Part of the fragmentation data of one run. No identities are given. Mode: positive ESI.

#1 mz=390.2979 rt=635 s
#1 168.9689 : 94
#2 223.9625 : 77
#3 271.9343 : 92
#4 324.0738 : 95
#5 327.0290 : 105
#6 355.9562 : 88
#7 371.3243 : 92
#8 388.2330 : 85
#9 388.2801 : 99
#10 390.2949 : 999

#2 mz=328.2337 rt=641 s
#1 122.1057 : 159
#2 183.0227 : 150
#3 281.1711 : 259
#4 286.3067 : 348
#5 303.2149 : 253
#6 310.3100 : 164
#7 310.7180 : 156
#8 319.2589 : 206
#9 326.3817 : 256
#10 328.2336 : 999

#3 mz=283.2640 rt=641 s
#1 119.0506 : 166
#2 127.8927 : 181
#3 129.0680 : 191
#4 161.0926 : 350
#5 169.0958 : 188
#6 202.1820 : 188
#7 208.1252 : 206
#8 226.1570 : 212
#9 251.0932 : 206
#10 283.2624 : 999

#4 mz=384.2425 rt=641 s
#1 306.2119 : 173
#2 308.2237 : 205
#3 322.2703 : 242
#4 323.2714 : 257
#5 324.2209 : 162
#6 326.2345 : 537
#7 344.2469 : 318
#8 356.2477 : 176
#9 362.2664 : 328
#10 384.2412 : 999

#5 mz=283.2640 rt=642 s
#1 145.0995 : 160
#2 151.1448 : 119
#3 157.0964 : 134
#4 159.1284 : 103
#5 199.1149 : 176
#6 216.1279 : 67
#7 235.1974 : 119
#8 248.7871 : 70
#9 283.2660 : 999

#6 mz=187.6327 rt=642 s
#1 97.9901 : 999
#2 103.9416 : 282
#3 105.9364 : 379
#4 107.0877 : 343
#5 116.0065 : 338
#6 118.0236 : 323
#7 149.1173 : 287
#8 163.9494 : 312
#9 170.1196 : 307
#10 179.0357 : 333

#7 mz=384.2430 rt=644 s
#1 308.2245 : 250
#2 323.2737 : 230
#3 324.2241 : 383
#4 326.2362 : 592
#5 338.2398 : 620
#6 344.2463 : 484
#7 356.2459 : 225
#8 362.2639 : 344
#9 382.2698 : 276
#10 384.2421 : 999

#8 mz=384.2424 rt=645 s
#1 277.1908 : 217
#2 308.2234 : 329
#3 323.2749 : 261
#4 326.2331 : 487
#5 327.2337 : 319
#6 338.2351 : 345
#7 344.2430 : 283
#8 356.2480 : 504
#9 362.2649 : 337
#10 384.2404 : 999

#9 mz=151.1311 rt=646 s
#1 120.0814 : 115
#2 134.0966 : 289
#3 135.1043 : 999
#4 136.1076 : 114
#5 151.1299 : 186

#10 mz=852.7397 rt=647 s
#1 241.9909 : 104
#2 322.2723 : 897
#3 322.3744 : 109
#4 323.2733 : 293
#5 327.2379 : 113
#6 400.9226 : 104
#7 521.1935 : 108
#8 553.4567 : 999
#9 554.4615 : 374
#10 555.4608 : 184

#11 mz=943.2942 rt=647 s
#1 322.2714 : 999
#2 323.2733 : 246
#3 324.2784 : 32
#4 440.1444 : 21
#5 644.0116 : 100
#6 645.0073 : 27

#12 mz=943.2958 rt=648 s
#1 158.9601 : 39
#2 322.2716 : 999
#3 323.2732 : 342
#4 324.2697 : 69
#5 325.2177 : 36
#6 327.2290 : 93
#7 413.2656 : 59
#8 644.0095 : 305
#9 645.0175 : 51
#10 792.5981 : 36

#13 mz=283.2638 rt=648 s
#1 105.0808 : 999
#2 153.0690 : 807
#3 173.1387 : 743
#4 185.1341 : 756
#5 188.0320 : 845
#6 200.0060 : 909
#7 201.0375 : 730
#8 202.1593 : 807
#9 254.1012 : 666
#10 268.1732 : 819

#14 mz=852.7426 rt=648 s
#1 289.9992 : 97
#2 315.9072 : 104
#3 322.2705 : 999
#4 323.2669 : 147
#5 412.8490 : 99
#6 532.9171 : 110
#7 553.4595 : 626
#8 554.4619 : 398
#9 555.4719 : 155
#10 643.9899 : 116

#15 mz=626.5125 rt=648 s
#1 274.9389 : 118
#2 322.2703 : 583
#3 323.2741 : 337
#4 325.2146 : 194
#5 327.2294 : 999
#6 329.2429 : 489
#7 330.2488 : 168
#8 541.0068 : 205
#9 623.0310 : 996
#10 624.0324 : 668

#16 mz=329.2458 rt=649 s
#1 123.1172 : 75
#2 172.0928 : 112
#3 218.9809 : 59
#4 253.1535 : 75
#5 264.0276 : 66
#6 271.2425 : 85
#7 286.3102 : 190
#8 327.2293 : 325
#9 327.3242 : 72
#10 329.2447 : 999

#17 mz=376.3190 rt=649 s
#1 142.9831 : 107
#2 289.1492 : 76
#3 309.2187 : 83
#4 318.9246 : 113
#5 331.2136 : 83
#6 335.1915 : 77
#7 340.9437 : 87
#8 347.1971 : 80
#9 357.0297 : 76
#10 376.3184 : 999

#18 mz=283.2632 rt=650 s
#1 100.9943 : 954
#2 172.8612 : 790
#3 194.9302 : 835
#4 215.1720 : 895
#5 229.0693 : 850
#6 232.9198 : 775
#7 235.2033 : 745
#8 254.1456 : 999
#9 267.2355 : 910
#10 268.2939 : 790

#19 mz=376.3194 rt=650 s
#1 108.9616 : 65
#2 181.0170 : 58
#3 259.9431 : 66
#4 270.8852 : 64
#5 304.0437 : 87
#6 330.0267 : 76
#7 331.2101 : 59
#8 337.6519 : 66
#9 340.0734 : 76
#10 376.3164 : 999

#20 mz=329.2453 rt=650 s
#1 145.1018 : 171
#2 180.9232 : 127
#3 283.2875 : 131
#4 286.3100 : 408
#5 290.8506 : 140
#6 304.3006 : 127
#7 310.3116 : 166
#8 317.1360 : 127
#9 327.2274 : 686
#10 329.2452 : 999

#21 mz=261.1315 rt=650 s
#1 101.9485 : 106
#2 172.1163 : 102
#3 172.1503 : 116
#4 178.9957 : 110
#5 203.1396 : 104
#6 216.0897 : 104
#7 231.1019 : 112
#8 245.1621 : 130
#9 259.2785 : 118
#10 261.1313 : 999

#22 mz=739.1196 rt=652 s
#1 172.1136 : 999
#2 173.1164 : 258
#3 362.2682 : 128
#4 377.3269 : 139
#5 401.0195 : 659
#6 403.0176 : 473
#7 404.0284 : 229
#8 419.0378 : 161
#9 421.0219 : 134
#10 739.1141 : 437

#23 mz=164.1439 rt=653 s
#1 100.9542 : 130
#2 110.0570 : 107
#3 120.0821 : 149
#4 129.9648 : 103
#5 134.0979 : 326
#6 135.1048 : 252
#7 136.1076 : 107
#8 142.0233 : 130
#9 149.1210 : 124
#10 164.1436 : 999

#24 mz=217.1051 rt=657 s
#1 132.0079 : 67
#2 147.0356 : 118
#3 174.9871 : 107
#4 175.9546 : 60
#5 177.1075 : 88
#6 199.0726 : 100
#7 211.1507 : 102
#8 214.9531 : 97
#9 215.1107 : 79
#10 217.1034 : 999

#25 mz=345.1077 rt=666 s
#1 156.1386 : 259
#2 157.1434 : 45
#3 158.1758 : 21
#4 183.0631 : 29
#5 275.1932 : 21
#6 294.2171 : 24
#7 305.0267 : 26
#8 305.1812 : 20
#9 343.2217 : 21
#10 345.1070 : 999

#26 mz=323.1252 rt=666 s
#1 156.0778 : 43
#2 156.1380 : 999
#3 157.1406 : 189
#4 158.1443 : 86
#5 173.1388 : 42
#6 184.9204 : 40
#7 185.0476 : 41
#8 274.0752 : 40
#9 275.1932 : 56
#10 321.2499 : 39

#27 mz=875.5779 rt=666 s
#1 156.1372 : 98
#2 157.1388 : 107
#3 169.1554 : 109
#4 345.1058 : 999
#5 346.1093 : 154
#6 347.0964 : 157
#7 348.1214 : 109
#8 553.4550 : 121
#9 554.4501 : 184
#10 585.8273 : 98

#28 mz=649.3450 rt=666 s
#1 156.1375 : 175
#2 268.0952 : 98
#3 327.2278 : 287
#4 329.2397 : 90
#5 330.2450 : 164
#6 345.1065 : 999
#7 346.1049 : 123
#8 346.2561 : 97
#9 347.1013 : 310
#10 536.0231 : 93

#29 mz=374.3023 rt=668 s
#1 135.0043 : 94
#2 141.0220 : 86
#3 153.1134 : 96
#4 220.9292 : 111
#5 254.9237 : 98
#6 256.1199 : 98
#7 309.2050 : 83
#8 313.9438 : 96
#9 355.9441 : 104
#10 374.2997 : 999

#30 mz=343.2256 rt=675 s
#1 163.0738 : 87
#2 186.0586 : 81
#3 301.2150 : 80
#4 303.2216 : 97
#5 304.2655 : 109
#6 304.9430 : 92
#7 315.1012 : 95
#8 330.0627 : 87
#9 331.2243 : 92
#10 343.2234 : 999

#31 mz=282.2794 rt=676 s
#1 100.0743 : 104
#2 130.1146 : 116
#3 169.1060 : 104
#4 177.1234 : 95
#5 181.1159 : 116
#6 183.0791 : 108
#7 200.2002 : 725
#8 238.9447 : 95
#9 239.1324 : 89
#10 282.2805 : 999

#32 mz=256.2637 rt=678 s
#1 100.0763 : 32
#2 111.1140 : 32
#3 155.0873 : 33
#4 156.8918 : 32
#5 161.0622 : 42
#6 195.9207 : 33
#7 203.8749 : 34
#8 203.9374 : 38
#9 225.8906 : 30
#10 256.2621 : 999

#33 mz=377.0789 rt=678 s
#1 273.1302 : 100
#2 295.1931 : 124
#3 337.0121 : 110
#4 353.1857 : 102
#5 369.0231 : 108
#6 373.7674 : 110
#7 374.2990 : 290
#8 374.9996 : 108
#9 375.3060 : 430
#10 377.0786 : 999

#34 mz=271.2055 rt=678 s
#1 115.0630 : 165
#2 117.0720 : 153
#3 133.1078 : 165
#4 135.0019 : 156
#5 142.0742 : 179
#6 145.0994 : 184
#7 183.1130 : 262
#8 197.1306 : 167
#9 254.2503 : 172
#10 271.2045 : 999

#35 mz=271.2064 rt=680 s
#1 97.0985 : 82
#2 101.9505 : 83
#3 142.0808 : 77
#4 143.0840 : 108
#5 155.0836 : 226
#6 169.0996 : 100
#7 171.1203 : 79
#8 187.1161 : 87
#9 251.0427 : 79
#10 271.2047 : 999

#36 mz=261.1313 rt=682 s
#1 121.0261 : 94
#2 145.0131 : 92
#3 146.9078 : 63
#4 186.0641 : 90
#5 206.9325 : 50
#6 220.9349 : 123
#7 247.1605 : 96
#8 259.2836 : 140
#9 261.1289 : 999

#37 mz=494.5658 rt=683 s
#1 308.9354 : 112
#2 347.1935 : 125
#3 391.0813 : 142
#4 407.8783 : 138
#5 409.8138 : 112
#6 438.5050 : 110
#7 452.1158 : 127
#8 476.2540 : 176
#9 492.1280 : 121
#10 494.5646 : 999

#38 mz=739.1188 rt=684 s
#1 116.0525 : 356
#2 172.1163 : 999
#3 173.1169 : 78
#4 174.1086 : 112
#5 401.0218 : 454
#6 401.1954 : 80
#7 402.0292 : 112
#8 403.0211 : 225
#9 420.0331 : 67
#10 739.1150 : 456

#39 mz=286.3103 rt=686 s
#1 123.1217 : 66
#2 162.0944 : 77
#3 171.1127 : 58
#4 215.1021 : 80
#5 222.8917 : 66
#6 241.9631 : 102
#7 263.0004 : 64
#8 268.2994 : 96
#9 269.2262 : 65
#10 286.3092 : 999

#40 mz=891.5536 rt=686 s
#1 116.0509 : 219
#2 172.1154 : 787
#3 175.1216 : 128
#4 321.8852 : 106
#5 361.0840 : 999
#6 362.0854 : 256
#7 363.0755 : 185
#8 553.4543 : 414
#9 554.4570 : 205
#10 841.6661 : 98

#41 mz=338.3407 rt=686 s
#1 116.0524 : 276
#2 117.0556 : 22
#3 118.0499 : 27
#4 172.1155 : 999
#5 173.1207 : 123
#6 174.0740 : 24
#7 242.9237 : 26
#8 303.1804 : 24
#9 336.3441 : 24
#10 338.3399 : 34

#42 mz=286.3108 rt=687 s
#1 103.0750 : 71
#2 107.0877 : 77
#3 157.0989 : 105
#4 184.0824 : 78
#5 185.1315 : 75
#6 226.9209 : 80
#7 246.0761 : 77
#8 253.0745 : 83
#9 284.3035 : 79
#10 286.3091 : 999

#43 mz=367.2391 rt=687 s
#1 133.0987 : 106
#2 172.1178 : 108
#3 299.1224 : 92
#4 306.0982 : 90
#5 313.1051 : 106
#6 325.2122 : 115
#7 328.2325 : 85
#8 365.1421 : 143
#9 365.2444 : 94
#10 367.2384 : 999

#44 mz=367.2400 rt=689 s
#1 169.1035 : 47
#2 185.1179 : 48
#3 262.9455 : 46
#4 307.2029 : 48
#5 310.9149 : 53
#6 321.2641 : 46
#7 327.2289 : 90
#8 334.1940 : 50
#9 365.1327 : 87
#10 367.2377 : 999

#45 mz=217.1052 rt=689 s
#1 134.9418 : 106
#2 159.0882 : 139
#3 179.9368 : 90
#4 184.1120 : 131
#5 188.9200 : 94
#6 202.0688 : 96
#7 205.0901 : 115
#8 215.0816 : 89
#9 215.1254 : 108
#10 217.1051 : 999

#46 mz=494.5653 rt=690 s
#1 236.9648 : 100
#2 242.2851 : 184
#3 322.0886 : 146
#4 339.9193 : 153
#5 387.9038 : 123
#6 404.3410 : 146
#7 446.1311 : 100
#8 469.8220 : 113
#9 492.3268 : 123
#10 494.5638 : 999

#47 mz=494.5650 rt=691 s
#1 107.0835 : 109
#2 150.1303 : 150
#3 153.0543 : 119
#4 170.1143 : 123
#5 242.2789 : 109
#6 257.0123 : 127
#7 270.3221 : 152
#8 347.8353 : 117
#9 367.1179 : 119
#10 494.5667 : 999

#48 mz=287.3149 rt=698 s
#1 91.0574 : 431
#2 96.0893 : 243
#3 119.0897 : 413
#4 121.1050 : 288
#5 142.0827 : 254
#6 149.0965 : 406
#7 267.2161 : 302
#8 274.1740 : 310
#9 285.2221 : 247
#10 287.3145 : 999

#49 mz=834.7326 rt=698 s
#1 184.0716 : 93
#2 304.2624 : 133
#3 305.1170 : 84
#4 427.2798 : 97
#5 446.7661 : 87
#6 553.4561 : 999
#7 554.4641 : 328
#8 555.4656 : 149
#9 558.5841 : 86
#10 831.7211 : 92

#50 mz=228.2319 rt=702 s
#1 96.9594 : 103
#2 100.9383 : 95
#3 118.9399 : 171
#4 163.9442 : 112
#5 166.1610 : 105
#6 167.1398 : 92
#7 169.0829 : 103
#8 186.9524 : 95
#9 208.1625 : 100
#10 228.2326 : 999

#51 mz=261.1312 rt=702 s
#1 179.0809 : 126
#2 181.1616 : 151
#3 194.0089 : 128
#4 203.1406 : 160
#5 208.0994 : 135
#6 211.1103 : 181
#7 222.1821 : 227
#8 233.1599 : 179
#9 259.2074 : 241
#10 261.1304 : 999

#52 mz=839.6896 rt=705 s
#1 184.0739 : 64
#2 300.9838 : 64
#3 341.9294 : 66
#4 355.1971 : 66
#5 553.4564 : 999
#6 554.4601 : 514
#7 555.4551 : 142
#8 653.6063 : 64
#9 657.6167 : 66
#10 837.6970 : 96

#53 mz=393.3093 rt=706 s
#1 211.1276 : 98
#2 226.2166 : 206
#3 227.2147 : 157
#4 306.8855 : 94
#5 316.9517 : 106
#6 321.1321 : 97
#7 335.3920 : 90
#8 349.0018 : 131
#9 391.2230 : 91
#10 393.3079 : 999

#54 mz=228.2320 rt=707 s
#1 114.9606 : 139
#2 117.9338 : 129
#3 128.9459 : 292
#4 161.0420 : 129
#5 175.1505 : 145
#6 181.9554 : 150
#7 195.0665 : 178
#8 213.1277 : 152
#9 226.2177 : 289
#10 228.2316 : 999

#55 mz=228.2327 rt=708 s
#1 116.9687 : 58
#2 142.9879 : 67
#3 163.9361 : 56
#4 181.9550 : 72
#5 184.0958 : 56
#6 184.9555 : 75
#7 186.9593 : 129
#8 195.0387 : 57
#9 226.2134 : 110
#10 228.2317 : 999

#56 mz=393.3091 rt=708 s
#1 118.9160 : 80
#2 149.0211 : 89
#3 226.2148 : 178
#4 348.6673 : 80
#5 348.9992 : 79
#6 358.0233 : 86
#7 359.1652 : 86
#8 360.0093 : 124
#9 372.7716 : 83
#10 393.3061 : 999

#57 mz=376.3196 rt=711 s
#1 133.0871 : 67
#2 137.0980 : 64
#3 160.9056 : 85
#4 278.0461 : 66
#5 283.9510 : 70
#6 313.1999 : 69
#7 319.3369 : 95
#8 351.1912 : 78
#9 359.1574 : 84
#10 376.3165 : 999

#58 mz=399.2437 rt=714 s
#1 230.2425 : 80
#2 319.2034 : 61
#3 321.2129 : 60
#4 327.2161 : 54
#5 339.2131 : 76
#6 340.2190 : 69
#7 357.2328 : 60
#8 381.2278 : 122
#9 382.2313 : 55
#10 399.2401 : 999

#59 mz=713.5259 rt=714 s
#1 172.1151 : 29
#2 321.2072 : 33
#3 339.2186 : 89
#4 381.2300 : 256
#5 382.2344 : 59
#6 399.2413 : 999
#7 400.2448 : 267
#8 401.2448 : 43
#9 417.2516 : 337
#10 418.2543 : 62

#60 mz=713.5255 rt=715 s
#1 339.2184 : 55
#2 357.2307 : 28
#3 381.2294 : 189
#4 382.2347 : 38
#5 399.1942 : 50
#6 399.2406 : 999
#7 400.2452 : 265
#8 401.2444 : 43
#9 417.2521 : 314
#10 418.2531 : 45

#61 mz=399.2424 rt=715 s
#1 115.0053 : 67
#2 172.1158 : 127
#3 222.0367 : 69
#4 321.2108 : 165
#5 338.2584 : 75
#6 339.2226 : 151
#7 353.2356 : 73
#8 357.2289 : 85
#9 381.2290 : 90
#10 399.2414 : 999

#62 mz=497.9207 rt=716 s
#1 173.0779 : 205
#2 331.7690 : 184
#3 332.2702 : 138
#4 340.7768 : 999
#5 341.2789 : 287
#6 348.3097 : 355
#7 349.3088 : 149
#8 349.7814 : 382
#9 350.2882 : 195
#10 495.5676 : 210

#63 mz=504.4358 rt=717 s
#1 202.1488 : 170
#2 310.3090 : 186
#3 340.7776 : 287
#4 347.2935 : 640
#5 347.7933 : 240
#6 354.2657 : 187
#7 356.8021 : 194
#8 366.2667 : 309
#9 384.2757 : 168
#10 504.4350 : 999

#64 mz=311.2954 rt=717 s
#1 95.0872 : 124
#2 107.0856 : 96
#3 110.0926 : 114
#4 121.1028 : 84
#5 135.1199 : 92
#6 247.2325 : 137
#7 276.8762 : 96
#8 281.7054 : 130
#9 284.2967 : 116
#10 311.2931 : 999

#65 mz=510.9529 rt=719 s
#1 310.3099 : 138
#2 311.2961 : 80
#3 347.2921 : 435
#4 347.7951 : 126
#5 348.2948 : 109
#6 356.3020 : 139
#7 366.2651 : 235
#8 367.2706 : 96
#9 384.2789 : 189
#10 510.9506 : 999

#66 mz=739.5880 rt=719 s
#1 350.3058 : 195
#2 366.2686 : 999
#3 367.2701 : 263
#4 384.2785 : 652
#5 411.2816 : 224
#6 412.2718 : 631
#7 413.2750 : 370
#8 414.2718 : 287
#9 694.5841 : 196
#10 739.5817 : 954

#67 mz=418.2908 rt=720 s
#1 101.9485 : 56
#2 251.0838 : 58
#3 287.1190 : 54
#4 340.2535 : 55
#5 350.3030 : 999
#6 351.3051 : 249
#7 352.3146 : 54
#8 375.7438 : 53
#9 379.1270 : 61
#10 384.6924 : 58

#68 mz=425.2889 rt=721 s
#1 224.1204 : 107
#2 236.0618 : 114
#3 271.2390 : 149
#4 273.0250 : 122
#5 314.2117 : 109
#6 338.2811 : 127
#7 347.2639 : 210
#8 350.3004 : 359
#9 423.2823 : 173
#10 425.2871 : 999

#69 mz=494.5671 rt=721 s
#1 181.1589 : 73
#2 191.0211 : 69
#3 265.1931 : 65
#4 270.3120 : 73
#5 350.2979 : 115
#6 351.3039 : 109
#7 354.2300 : 53
#8 355.2683 : 59
#9 492.2957 : 57
#10 494.5644 : 999

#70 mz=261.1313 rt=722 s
#1 149.0940 : 108
#2 149.1329 : 60
#3 172.1111 : 47
#4 173.1047 : 54
#5 203.1465 : 75
#6 212.0105 : 47
#7 223.1948 : 47
#8 255.1237 : 57
#9 259.1095 : 66
#10 261.1317 : 999

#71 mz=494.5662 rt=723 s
#1 128.9572 : 81
#2 204.0835 : 92
#3 266.2831 : 89
#4 270.3199 : 75
#5 309.2818 : 93
#6 328.3152 : 83
#7 351.2287 : 93
#8 404.7412 : 82
#9 483.3815 : 79
#10 494.5669 : 999

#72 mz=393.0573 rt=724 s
#1 116.0531 : 349
#2 172.1163 : 999
#3 173.1177 : 287
#4 204.0842 : 194
#5 307.2167 : 101
#6 329.2137 : 116
#7 350.2964 : 140
#8 351.3124 : 146
#9 391.2426 : 115
#10 393.0567 : 921

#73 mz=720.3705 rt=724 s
#1 116.0537 : 99
#2 172.1151 : 350
#3 173.1168 : 45
#4 204.0860 : 60
#5 350.3047 : 193
#6 351.3006 : 51
#7 393.0544 : 999
#8 394.0588 : 231
#9 395.0504 : 196
#10 396.0518 : 41

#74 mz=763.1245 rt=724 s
#1 116.0525 : 160
#2 172.1153 : 443
#3 173.1214 : 53
#4 174.1145 : 38
#5 184.0708 : 30
#6 188.9650 : 50
#7 204.0886 : 58
#8 393.0549 : 999
#9 394.0555 : 210
#10 395.0513 : 151

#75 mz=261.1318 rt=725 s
#1 164.0767 : 85
#2 172.1085 : 57
#3 179.9608 : 61
#4 217.9044 : 55
#5 222.1820 : 72
#6 245.1496 : 52
#7 259.1063 : 51
#8 259.2473 : 55
#9 259.2793 : 121
#10 261.1307 : 999

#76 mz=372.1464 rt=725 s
#1 105.0694 : 101
#2 165.9801 : 104
#3 191.1435 : 122
#4 204.0876 : 580
#5 206.0797 : 117
#6 260.0199 : 287
#7 262.0166 : 125
#8 316.0827 : 268
#9 370.3524 : 139
#10 372.1443 : 999

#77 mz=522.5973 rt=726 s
#1 135.0018 : 91
#2 150.1310 : 81
#3 210.0416 : 73
#4 236.0587 : 72
#5 270.3116 : 94
#6 280.9374 : 73
#7 320.8859 : 76
#8 371.1862 : 95
#9 427.2549 : 98
#10 522.5961 : 999

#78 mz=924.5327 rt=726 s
#1 116.0523 : 250
#2 172.1131 : 568
#3 173.1180 : 153
#4 393.0553 : 999
#5 394.0598 : 229
#6 395.0465 : 272
#7 553.2498 : 154
#8 553.4604 : 320
#9 554.2625 : 213
#10 554.4617 : 185

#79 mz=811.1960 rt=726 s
#1 116.0524 : 202
#2 172.1138 : 363
#3 184.0747 : 954
#4 393.0503 : 174
#5 434.9870 : 161
#6 436.9865 : 167
#7 439.1325 : 999
#8 440.1287 : 176
#9 441.1306 : 676
#10 442.1237 : 237

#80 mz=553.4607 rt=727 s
#1 114.0937 : 84
#2 188.0893 : 68
#3 239.9272 : 72
#4 307.2411 : 73
#5 419.2806 : 127
#6 457.8806 : 70
#7 550.4062 : 73
#8 551.3088 : 67
#9 551.6234 : 79
#10 553.4604 : 999

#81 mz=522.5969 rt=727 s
#1 170.1065 : 101
#2 172.9528 : 101
#3 194.1169 : 82
#4 199.0053 : 110
#5 235.1087 : 88
#6 261.1219 : 95
#7 265.8708 : 86
#8 270.3089 : 132
#9 481.2572 : 86
#10 522.5972 : 999

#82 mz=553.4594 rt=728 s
#1 135.0019 : 152
#2 158.9627 : 120
#3 245.2244 : 70
#4 319.1629 : 68
#5 468.9078 : 77
#6 498.4839 : 88
#7 510.1979 : 76
#8 533.7307 : 72
#9 550.4670 : 90
#10 553.4581 : 999

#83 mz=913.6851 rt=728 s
#1 116.0514 : 84
#2 172.1147 : 713
#3 173.1169 : 123
#4 383.2157 : 999
#5 384.2176 : 363
#6 385.2100 : 98
#7 387.2064 : 51
#8 550.5511 : 42
#9 553.2695 : 89
#10 553.4608 : 121

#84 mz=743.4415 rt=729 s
#1 116.0521 : 163
#2 156.1365 : 50
#3 172.1153 : 638
#4 173.1184 : 130
#5 383.2163 : 999
#6 384.2196 : 376
#7 385.2111 : 111
#8 386.2120 : 32
#9 604.5581 : 33
#10 743.4330 : 35

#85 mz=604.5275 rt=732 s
#1 134.9973 : 266
#2 191.1807 : 200
#3 216.1834 : 204
#4 282.2790 : 183
#5 289.2542 : 187
#6 298.8573 : 207
#7 314.9919 : 207
#8 335.2537 : 370
#9 376.3228 : 214
#10 604.5269 : 999

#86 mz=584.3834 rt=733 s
#1 282.2768 : 142
#2 283.2005 : 134
#3 283.2791 : 140
#4 300.2925 : 191
#5 360.8796 : 134
#6 464.3338 : 134
#7 477.8493 : 127
#8 564.5357 : 585
#9 581.5767 : 131
#10 584.3793 : 999

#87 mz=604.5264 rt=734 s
#1 232.0763 : 368
#2 294.8489 : 169
#3 323.2593 : 320
#4 389.8190 : 211
#5 444.1954 : 175
#6 516.1445 : 190
#7 545.4219 : 157
#8 563.1465 : 211
#9 573.4653 : 160
#10 604.5283 : 999

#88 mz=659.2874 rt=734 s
#1 161.0143 : 125
#2 184.0742 : 104
#3 223.9596 : 136
#4 329.2283 : 131
#5 335.2572 : 341
#6 337.2775 : 108
#7 479.3819 : 106
#8 510.3239 : 112
#9 617.1914 : 173
#10 659.2843 : 999

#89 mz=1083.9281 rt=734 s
#1 336.2673 : 43
#2 455.9070 : 42
#3 553.4573 : 999
#4 554.4601 : 443
#5 554.5441 : 66
#6 555.4156 : 40
#7 555.4667 : 105
#8 659.2897 : 43
#9 744.2634 : 58
#10 1015.2110 : 44

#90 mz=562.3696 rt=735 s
#1 149.0625 : 129
#2 150.1286 : 121
#3 303.8286 : 156
#4 334.1394 : 129
#5 390.6997 : 142
#6 449.3105 : 162
#7 543.3370 : 144
#8 559.4141 : 340
#9 560.4246 : 137
#10 562.3666 : 999

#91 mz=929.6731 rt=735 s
#1 172.1167 : 246
#2 173.1152 : 136
#3 397.2284 : 103
#4 398.2356 : 86
#5 399.2053 : 999
#6 400.2113 : 435
#7 401.2038 : 142
#8 472.9027 : 78
#9 659.2837 : 88
#10 677.5366 : 75

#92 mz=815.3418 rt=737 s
#1 116.0531 : 189
#2 172.1147 : 473
#3 184.0732 : 998
#4 185.0764 : 149
#5 285.0273 : 95
#6 439.1304 : 999
#7 440.1369 : 305
#8 441.1302 : 645
#9 442.1335 : 121
#10 813.6801 : 330

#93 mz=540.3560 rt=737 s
#1 135.0019 : 132
#2 270.9966 : 138
#3 271.1080 : 123
#4 311.2965 : 192
#5 322.8069 : 125
#6 340.8704 : 125
#7 405.8632 : 110
#8 537.4246 : 123
#9 537.5920 : 106
#10 540.3507 : 999

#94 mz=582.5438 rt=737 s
#1 256.2313 : 148
#2 282.2762 : 999
#3 283.2845 : 219
#4 300.2911 : 460
#5 525.3182 : 131
#6 557.4229 : 137
#7 564.5292 : 356
#8 565.5328 : 223
#9 580.4164 : 219
#10 582.5446 : 164

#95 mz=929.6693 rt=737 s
#1 119.0572 : 141
#2 172.1149 : 999
#3 175.1162 : 133
#4 397.2331 : 466
#5 399.1946 : 874
#6 400.2025 : 330
#7 401.1921 : 211
#8 402.1869 : 168
#9 553.4570 : 215
#10 554.4630 : 222

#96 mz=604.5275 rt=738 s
#1 107.0506 : 62
#2 189.1636 : 80
#3 282.2903 : 60
#4 283.2810 : 70
#5 297.1088 : 100
#6 323.2529 : 116
#7 386.9247 : 63
#8 401.8878 : 132
#9 602.4396 : 67
#10 604.5297 : 999

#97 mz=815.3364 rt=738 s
#1 116.0521 : 214
#2 140.1471 : 110
#3 172.1142 : 454
#4 184.0735 : 878
#5 185.0730 : 144
#6 439.1318 : 999
#7 440.1339 : 305
#8 441.1293 : 519
#9 443.1364 : 110
#10 813.6805 : 228

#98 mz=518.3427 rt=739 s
#1 161.0244 : 140
#2 176.9911 : 166
#3 244.9861 : 143
#4 268.0496 : 163
#5 448.9140 : 143
#6 449.3274 : 184
#7 489.3507 : 153
#8 515.3927 : 319
#9 516.3881 : 224
#10 518.3427 : 999

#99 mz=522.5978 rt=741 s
#1 150.1296 : 50
#2 198.1221 : 60
#3 215.0496 : 55
#4 270.3100 : 140
#5 309.1559 : 68
#6 391.3334 : 52
#7 410.1243 : 52
#8 519.3326 : 90
#9 520.4960 : 62
#10 522.5947 : 999

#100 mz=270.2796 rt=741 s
#1 110.1052 : 130
#2 135.0024 : 139
#3 148.0873 : 128
#4 149.0552 : 124
#5 151.1477 : 132
#6 177.1686 : 137
#7 201.1590 : 154
#8 217.1942 : 148
#9 229.1900 : 217
#10 270.2777 : 999

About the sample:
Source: Actinomyces naeslundii
MS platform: maXis
Study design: Oral bacterial isolate Actinomyces naeslundii was grown anaerobically in SHI medium and sampled at several time points to profile secreted peptidic small molecules by LC-MS/MS. The design compares extracts at different growth times, with two replicates each.
Time: 72 h
Medium: SHI medium
Material: bacterial culture extract
Dataset: Actinomyces naeslundi oral isolate
Keywords: oral bacteria lcms
